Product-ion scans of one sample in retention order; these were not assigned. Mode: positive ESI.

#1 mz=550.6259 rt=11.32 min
[103.9954/15,162.0331/14,176.0492/21,198.8589/17,216.9169/29,254.2800/14,256.2549/14,268.2925/47,441.3270/15,550.6251/100]

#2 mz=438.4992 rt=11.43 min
[147.0037/8,192.0552/8,214.2421/11,226.9434/7,283.2349/7,310.2964/7,315.2607/7,334.2168/8,370.1619/9,438.4978/100]

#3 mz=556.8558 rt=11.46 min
[89.0389/70,111.0500/68,141.9420/67,158.9545/100,216.9099/77,226.2430/75,254.2796/99,264.1039/76,266.8410/71,311.2904/73]

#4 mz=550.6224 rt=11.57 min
[78.9530/12,82.9222/13,89.0424/11,151.0002/12,160.0313/12,170.9583/11,195.9569/14,244.8374/15,298.3018/19,550.6252/100]

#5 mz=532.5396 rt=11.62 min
[96.0727/34,195.1669/44,218.0678/33,226.9429/39,247.0551/36,255.0620/30,284.2843/79,363.1648/32,415.2535/36,532.5402/100]

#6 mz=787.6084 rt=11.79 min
[77.9790/10,145.0717/9,184.0634/100,184.0932/9,185.0643/14,216.9103/9,312.1519/10,390.2747/9,729.4958/9,769.6616/16]

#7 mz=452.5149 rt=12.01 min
[150.0487/11,156.1192/9,162.0392/11,226.9431/9,239.1391/13,243.2794/9,258.7808/10,294.1749/10,336.2146/9,452.5154/100]

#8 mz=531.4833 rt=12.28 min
[92.9703/16,98.0808/20,134.0074/14,158.9527/15,200.9401/23,208.8811/14,271.1480/14,284.9772/15,377.2056/14,531.4813/100]

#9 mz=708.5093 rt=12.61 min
[184.0634/19,495.2594/46,496.2728/40,551.3242/100,552.3272/41,607.3904/96,608.3948/71,663.4493/84,664.4548/71,665.4534/19]

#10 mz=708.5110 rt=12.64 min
[495.2644/75,496.2673/35,551.3265/98,552.3311/68,553.3425/25,607.3890/100,608.3940/56,663.4523/74,664.4601/49,708.5140/18]

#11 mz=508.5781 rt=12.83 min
[133.0677/19,139.0599/12,164.0651/15,189.0090/13,246.9396/15,254.2722/17,270.3007/12,449.2331/16,505.5159/18,508.5780/100]

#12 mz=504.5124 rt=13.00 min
[162.0349/8,174.9242/7,176.0531/8,256.2542/8,295.7318/7,324.3542/7,327.2463/8,500.2558/8,502.3344/9,504.5103/100]

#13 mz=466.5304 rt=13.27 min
[90.9720/9,214.2463/7,242.2747/16,270.3107/11,278.2351/8,297.1592/8,363.1955/8,376.1715/7,423.8209/9,466.5292/100]

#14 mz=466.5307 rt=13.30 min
[242.2699/19,254.1362/13,265.0775/11,277.9966/11,283.8978/14,318.1370/11,326.1471/12,345.0277/12,365.1495/10,466.5323/100]

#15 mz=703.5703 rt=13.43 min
[76.9969/8,124.9832/9,184.0624/100,185.0676/15,249.0936/8,322.1381/7,337.2681/13,540.6884/7,669.9557/6,675.5656/7]

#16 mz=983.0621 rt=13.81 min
[158.9739/14,217.0767/14,224.0592/14,615.9077/10,919.8803/11,922.0082/100,922.0862/12,922.9396/11,923.0102/32,924.0015/14]

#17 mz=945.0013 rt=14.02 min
[267.0961/89,639.8108/73,682.8704/76,685.7877/68,693.5559/83,725.7943/77,762.8498/90,763.7560/65,830.7546/73,945.0085/100]

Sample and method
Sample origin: Homo sapiens
MS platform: maXis
Method: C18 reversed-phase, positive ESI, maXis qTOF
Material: sputum
Title: Cross Sectional CF Sputum Samples
